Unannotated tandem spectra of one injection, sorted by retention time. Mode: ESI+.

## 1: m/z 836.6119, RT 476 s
{"mz_values": [833.9846, 813.6819, 777.5922, 777.5333, 776.5906, 653.6007, 652.5975, 184.0724], "intensity_values": [3, 17, 71, 4, 100, 36, 58, 7]}

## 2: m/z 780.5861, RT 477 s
{"mz_values": [780.5830, 772.6190, 639.5703, 631.6185, 420.3222, 389.3023, 361.2727, 184.0726], "intensity_values": [55, 100, 5, 4, 7, 2, 11, 13]}

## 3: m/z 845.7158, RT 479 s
{"mz_values": [845.7160, 809.6485, 787.6654, 787.5966, 750.5739, 626.5818, 184.0726], "intensity_values": [9, 100, 56, 4, 30, 15, 14]}

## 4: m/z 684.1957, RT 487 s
{"mz_values": [684.1984, 681.9990, 679.6783, 679.6519, 679.6209, 679.5917, 679.4910, 679.3552, 649.5416, 489.0500, 445.1158, 429.0849, 418.9979, 359.0248, 359.0033, 355.0656, 342.9925, 303.0170, 299.0489, 293.2115, 285.0129, 285.0026, 239.0923, 227.0233, 225.0411, 221.0829, 167.0559], "intensity_values": [100, 2, 4, 8, 3, 30, 3, 2, 1, 5, 4, 30, 3, 21, 1, 13, 2, 1, 1, 1, 1, 1, 10, 1, 3, 2, 3]}

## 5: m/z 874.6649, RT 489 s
{"mz_values": [874.6671, 850.6674, 824.6517, 816.6521, 184.0730], "intensity_values": [75, 100, 5, 5, 20]}

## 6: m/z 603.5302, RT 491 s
{"mz_values": [603.5312, 548.5010, 531.4760, 475.4127, 473.8948, 419.3494, 413.2658, 219.1740, 205.1217, 167.0698, 163.1120, 149.0598], "intensity_values": [24, 63, 11, 100, 2, 93, 3, 5, 3, 9, 8, 27]}

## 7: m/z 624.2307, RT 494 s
{"mz_values": [624.2377, 607.2091, 606.6062, 592.3157, 589.5299, 589.4561, 478.3889, 391.2839, 369.1248, 295.1013, 279.1602, 239.0950, 225.0442, 221.1117, 209.0813, 167.0575, 149.0233], "intensity_values": [12, 2, 2, 2, 100, 18, 9, 22, 7, 6, 6, 10, 2, 3, 5, 3, 3]}

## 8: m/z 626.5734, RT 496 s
{"mz_values": [626.5652, 591.5379, 591.5176, 576.5308, 576.4781, 576.4145, 557.5803, 553.4548, 553.2861, 475.4091, 449.3763, 449.3435, 449.3308, 419.3530, 339.2880, 327.2861, 225.0455], "intensity_values": [7, 12, 5, 93, 2, 5, 2, 100, 2, 3, 4, 7, 13, 2, 13, 7, 2]}

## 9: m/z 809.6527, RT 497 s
{"mz_values": [809.6435, 801.6788, 783.6713, 750.5714, 626.5799, 184.0731], "intensity_values": [100, 81, 2, 18, 9, 37]}

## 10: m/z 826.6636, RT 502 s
{"mz_values": [826.6657, 823.6637, 764.5895, 640.5967, 184.0727], "intensity_values": [79, 100, 30, 16, 12]}

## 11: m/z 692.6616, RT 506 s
{"mz_values": [692.6621, 634.6105, 634.5060, 616.5995, 598.5876, 587.5146, 574.5157, 550.6265, 413.2635, 369.3490, 354.3677, 280.2610, 264.2683, 262.2523, 250.2506, 59.0620], "intensity_values": [12, 18, 5, 59, 6, 4, 5, 100, 24, 7, 2, 4, 6, 29, 5, 6]}

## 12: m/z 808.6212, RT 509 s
{"mz_values": [749.5074, 680.6624, 680.5887, 663.4501, 648.6284, 630.6143, 625.5120, 622.6099, 612.6064, 607.3917, 604.6009, 603.5324, 551.3253, 495.2661, 448.3529, 381.3014, 369.3502, 361.2729, 282.2779, 264.2674, 184.0731], "intensity_values": [10, 100, 5, 14, 15, 90, 6, 3, 8, 4, 8, 3, 4, 3, 4, 3, 2, 5, 3, 15, 10]}

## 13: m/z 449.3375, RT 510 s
{"mz_values": [436.3391, 391.2841, 279.1612, 261.1512, 209.0798, 191.0694, 167.0318, 149.9106, 149.0229, 130.1581, 59.0895, 59.0619], "intensity_values": [12, 8, 7, 3, 4, 4, 5, 3, 29, 14, 2, 100]}

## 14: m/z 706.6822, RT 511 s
{"mz_values": [706.6766, 698.6037, 663.5637, 645.5977, 645.5408, 640.5867, 605.5477, 369.3505, 341.3058, 339.2884, 295.2272, 277.2152, 259.2403, 243.2108, 175.1487, 161.1315, 147.1161, 59.0629], "intensity_values": [32, 36, 9, 16, 9, 7, 19, 100, 6, 6, 6, 3, 2, 2, 2, 4, 3, 10]}

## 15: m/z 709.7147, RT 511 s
{"mz_values": [709.7131, 706.7230, 706.6761, 706.5640, 698.6039, 680.5974, 663.5688, 645.5908, 645.5408, 640.5961, 630.6236, 605.5455, 515.4162, 369.3503, 368.1870, 341.3058, 339.2872, 313.2911, 295.2269, 285.2608, 277.2153, 259.2395, 175.1491, 88.1145], "intensity_values": [3, 2, 59, 3, 49, 3, 12, 22, 14, 11, 2, 18, 3, 100, 2, 6, 7, 2, 6, 2, 3, 2, 2, 3]}

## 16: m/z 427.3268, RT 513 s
{"mz_values": [369.3711, 369.3471, 243.2138, 215.1787, 161.1337, 161.1282, 147.1142, 145.1055, 135.1161, 133.1041, 123.1164, 119.0900], "intensity_values": [14, 100, 11, 11, 14, 6, 39, 3, 8, 17, 8, 5]}

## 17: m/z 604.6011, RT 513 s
{"mz_values": [427.2753, 369.4402, 369.3509, 264.2687, 252.2675, 236.2358, 217.1937, 216.9764, 161.1309, 159.1159, 149.1360, 147.1221, 139.1087, 135.1169], "intensity_values": [12, 11, 100, 61, 7, 19, 12, 25, 11, 11, 14, 20, 17, 3]}

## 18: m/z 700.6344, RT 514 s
{"mz_values": [670.6083, 663.5725, 663.4524, 645.6290, 644.5941, 630.6192, 630.4755, 607.3821, 604.5989, 586.5892, 495.2684, 371.3599, 370.3547, 369.3524, 296.2337, 295.2278, 277.2104, 264.2693, 262.2488, 243.2187], "intensity_values": [100, 10, 5, 2, 61, 21, 4, 2, 14, 2, 3, 14, 26, 42, 2, 7, 3, 10, 2, 3]}

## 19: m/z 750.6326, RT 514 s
{"mz_values": [750.6339, 700.6177, 700.5387, 700.4968, 671.7085, 670.6065, 665.5754, 663.5692, 663.4545, 663.4397, 644.5961, 630.6150, 630.5191, 612.6154, 604.5998, 495.2649, 477.4496, 372.1171, 371.3560, 370.3524, 369.3510, 297.2276, 296.2331, 295.2232, 278.2191, 277.2185, 264.2700, 262.2531, 236.2339, 203.1800, 161.1329, 148.1199, 147.1171, 135.1210], "intensity_values": [22, 31, 4, 3, 2, 100, 8, 14, 2, 3, 54, 17, 2, 3, 16, 3, 3, 2, 31, 29, 47, 3, 5, 5, 3, 3, 9, 5, 4, 4, 4, 2, 3, 2]}

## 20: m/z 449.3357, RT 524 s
{"mz_values": [449.3351, 436.3387, 436.3209, 413.2646, 391.2817, 301.1412, 279.1573, 209.0802, 191.0715, 167.0316, 149.0233, 59.0626], "intensity_values": [17, 10, 3, 71, 67, 5, 9, 14, 15, 22, 100, 87]}

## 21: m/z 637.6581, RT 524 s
{"mz_values": [619.6204, 618.6160, 601.6105, 600.6025, 589.6093, 588.6033, 283.2831, 282.2779, 265.2705, 264.2679, 252.2677, 250.2510], "intensity_values": [95, 100, 7, 10, 2, 3, 2, 10, 15, 69, 6, 8]}

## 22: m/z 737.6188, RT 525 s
{"mz_values": [737.6159, 696.6912, 696.5919, 679.5598, 637.6297, 636.6296, 619.6194, 618.6157, 601.6066, 600.5995, 369.3509, 311.2203, 293.2098, 282.2803, 265.2722, 264.2672, 161.1310, 147.1168, 59.0626], "intensity_values": [69, 5, 10, 11, 11, 9, 74, 32, 5, 2, 100, 8, 11, 3, 7, 14, 2, 2, 18]}

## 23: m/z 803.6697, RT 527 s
{"mz_values": [739.6329, 694.6800, 658.6088, 618.6161, 579.5337, 413.2664, 184.0727], "intensity_values": [100, 5, 16, 3, 6, 6, 9]}

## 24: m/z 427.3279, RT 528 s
{"mz_values": [279.1138, 279.0948, 264.2723, 237.1014, 237.0767, 237.0622, 219.0831, 219.0556, 198.9677, 195.0592, 195.0164, 177.0426, 177.0094, 173.0561, 171.0374, 149.0376, 149.0228, 130.1593, 121.0283], "intensity_values": [22, 76, 11, 32, 10, 18, 23, 61, 6, 19, 85, 38, 39, 3, 12, 14, 100, 50, 2]}

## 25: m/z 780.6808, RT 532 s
{"mz_values": [780.6728, 766.6630, 766.5697, 745.6124, 724.7300, 724.6183, 721.4744, 701.5427, 597.4776, 370.3553, 369.3486, 333.2023, 184.0727, 102.1266], "intensity_values": [12, 77, 17, 3, 3, 66, 5, 100, 4, 2, 10, 6, 4, 3]}

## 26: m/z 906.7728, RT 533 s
{"mz_values": [906.7671, 903.8376, 889.7341, 888.7655, 871.7365, 853.7288, 780.6828, 780.6271, 780.5482, 771.6551, 766.6647, 766.5763, 763.6320, 747.6152, 745.6210, 731.6112, 724.7419, 724.6194, 721.4752, 701.5436, 615.4963, 597.4836, 589.4799, 579.5196, 577.5164, 575.5080, 533.4166, 507.4030, 493.3864, 491.3723, 467.3678, 369.3492, 333.2038, 277.2152, 259.2053, 184.0717], "intensity_values": [100, 1, 2, 1, 20, 5, 10, 2, 45, 2, 34, 5, 1, 8, 2, 1, 1, 33, 6, 38, 19, 5, 15, 1, 19, 1, 3, 3, 2, 4, 2, 5, 1, 4, 1, 5]}

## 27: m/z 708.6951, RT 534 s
{"mz_values": [708.6959, 672.6254, 660.6284, 650.6439, 632.6301, 59.0623], "intensity_values": [29, 100, 3, 2, 14, 8]}

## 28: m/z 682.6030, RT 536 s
{"mz_values": [682.5956, 647.5595, 647.4548, 642.5915, 632.6335, 614.6194, 612.5912, 607.5607, 441.2903, 409.3295, 385.3443, 383.3158, 347.1770, 341.3055, 282.2806, 264.2679, 252.2658], "intensity_values": [5, 18, 100, 5, 70, 5, 3, 27, 2, 3, 4, 4, 3, 6, 3, 22, 3]}

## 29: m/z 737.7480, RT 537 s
{"mz_values": [737.7476, 682.6649, 682.5969, 650.6416, 647.5576, 647.4536, 642.5985, 632.6309, 614.6258, 612.5982, 607.5620, 577.5117, 441.2877, 409.3289, 385.3438, 383.3122, 341.3030, 282.2791, 264.2673, 88.1127, 59.0621], "intensity_values": [100, 4, 9, 8, 13, 73, 2, 76, 6, 3, 21, 2, 3, 4, 5, 3, 4, 3, 13, 52, 9]}

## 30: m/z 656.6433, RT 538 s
{"mz_values": [656.6497, 608.6297, 608.5714, 590.6193, 439.3737, 411.3474, 340.3557, 286.3034, 268.2981], "intensity_values": [100, 94, 11, 39, 9, 8, 12, 4, 44]}

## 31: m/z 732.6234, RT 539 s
{"mz_values": [732.6266, 709.6997, 709.6099, 709.5519, 669.5603, 656.6473, 632.6302, 608.6361, 590.6180, 369.3509, 341.2079, 268.2980, 264.2686, 184.0708], "intensity_values": [21, 35, 4, 100, 12, 25, 4, 12, 3, 22, 7, 2, 2, 2]}

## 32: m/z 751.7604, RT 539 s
{"mz_values": [751.7630, 745.6210, 732.6271, 732.5479, 710.3829, 709.6984, 709.5492, 669.5621, 656.6498, 656.6174, 646.6443, 632.6385, 608.6310, 590.6241, 370.3541, 369.3503, 341.2123, 268.2980, 184.0736, 102.1284, 88.1135], "intensity_values": [17, 47, 25, 11, 6, 38, 100, 12, 27, 4, 4, 4, 10, 4, 2, 18, 4, 2, 4, 10, 4]}

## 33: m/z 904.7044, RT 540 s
{"mz_values": [891.7048, 887.7274, 878.7003, 869.7231, 862.7424, 856.7381, 854.6960, 829.7087, 827.7131, 631.4932, 605.4765, 577.5168, 293.2112, 184.0728], "intensity_values": [53, 7, 100, 3, 4, 2, 11, 5, 7, 34, 28, 19, 7, 10]}

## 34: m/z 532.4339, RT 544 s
{"mz_values": [515.4107, 492.4107, 492.3898, 492.3224, 367.3378, 363.1776, 329.2120, 280.0945, 251.0466, 180.0043, 161.1311, 161.0242, 159.1193, 157.1068, 149.1316, 145.1025, 143.0172, 130.1615, 55.0206], "intensity_values": [100, 23, 4, 8, 62, 24, 26, 5, 12, 5, 5, 4, 2, 7, 2, 10, 64, 35, 8]}

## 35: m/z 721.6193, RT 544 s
{"mz_values": [721.6247, 704.5796, 532.5414, 532.4366, 515.4133, 492.4059, 492.3204, 475.3065, 370.3570, 369.4023, 369.3407, 367.3361, 363.1692, 329.2119, 251.0432, 175.1502, 161.0250, 159.1208, 159.1147, 149.0239, 147.1141, 145.1024, 143.0159, 130.1550, 88.1134, 59.0622], "intensity_values": [48, 5, 4, 15, 24, 4, 5, 3, 13, 4, 4, 30, 14, 9, 2, 2, 3, 3, 3, 2, 3, 4, 22, 3, 7, 100]}

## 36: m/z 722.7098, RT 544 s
{"mz_values": [722.7092, 705.6002, 704.5665, 515.4099, 492.4063, 492.3538, 475.3049, 429.1051, 424.3427, 380.6793, 371.3620, 370.3546, 369.3521, 367.3356, 363.1776, 337.2338, 329.2133, 319.2331, 318.2156, 311.1164, 307.1040, 280.0926, 279.0860, 261.2583, 257.2347, 184.0735, 173.1357, 161.1299, 161.0286, 149.1333, 147.1180, 143.0174, 135.1164, 60.0816, 60.0669, 59.0623], "intensity_values": [65, 6, 10, 41, 24, 4, 4, 3, 4, 4, 7, 32, 35, 35, 6, 4, 17, 4, 6, 8, 6, 5, 3, 3, 3, 7, 3, 8, 3, 3, 4, 16, 4, 4, 6, 100]}

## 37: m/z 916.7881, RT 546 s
{"mz_values": [916.7892, 913.8925, 898.7800, 881.7500, 879.7243, 866.6955, 866.5186, 863.7340, 853.7266, 852.7212, 851.4996, 843.7270, 843.5886, 839.4866, 829.7144, 815.7007, 810.7075, 810.5946, 807.6492, 788.6129, 786.6088, 750.6221, 683.6492, 602.5197, 601.5074, 600.5085, 599.4980, 598.4911, 597.4825, 575.5002, 573.4882, 261.2240, 184.0727], "intensity_values": [100, 1, 3, 61, 2, 62, 1, 1, 11, 1, 1, 47, 2, 2, 2, 2, 1, 57, 1, 1, 2, 2, 1, 2, 4, 2, 5, 3, 5, 4, 1, 2, 24]}

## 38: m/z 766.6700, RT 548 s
{"mz_values": [766.6683, 737.7939, 737.7467, 737.6003, 696.6959, 696.6462, 696.5892, 678.6864, 674.6402, 652.6567, 647.4550, 634.6481, 632.6290, 581.5443, 370.3565, 369.3508, 311.2185, 293.2098, 184.0728, 102.1277, 88.1130], "intensity_values": [59, 3, 15, 100, 2, 3, 27, 2, 29, 13, 8, 10, 3, 3, 3, 31, 3, 3, 5, 4, 10]}

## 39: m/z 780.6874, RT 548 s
{"mz_values": [780.6764, 766.7786, 766.6671, 766.5789, 763.6458, 745.6199, 737.7468, 737.6028, 721.4738, 696.6853, 696.6398, 696.5867, 679.5665, 674.6385, 652.6575, 647.4617, 634.6461, 633.6348, 597.4844, 581.5416, 575.5077, 369.3503, 184.0721, 146.9813, 102.1287], "intensity_values": [36, 7, 100, 38, 2, 8, 18, 84, 18, 3, 3, 23, 3, 26, 12, 4, 11, 2, 15, 4, 4, 21, 13, 4, 3]}

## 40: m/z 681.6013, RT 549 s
{"mz_values": [664.4543, 646.5631, 645.6366, 645.5609, 370.3550, 369.3502, 368.3394, 367.3362, 287.2763, 277.2160, 259.2426, 243.2105, 161.1319, 147.1150], "intensity_values": [6, 12, 5, 31, 28, 100, 3, 12, 2, 6, 2, 3, 5, 3]}

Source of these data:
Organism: Homo sapiens
Material: plasma
Study: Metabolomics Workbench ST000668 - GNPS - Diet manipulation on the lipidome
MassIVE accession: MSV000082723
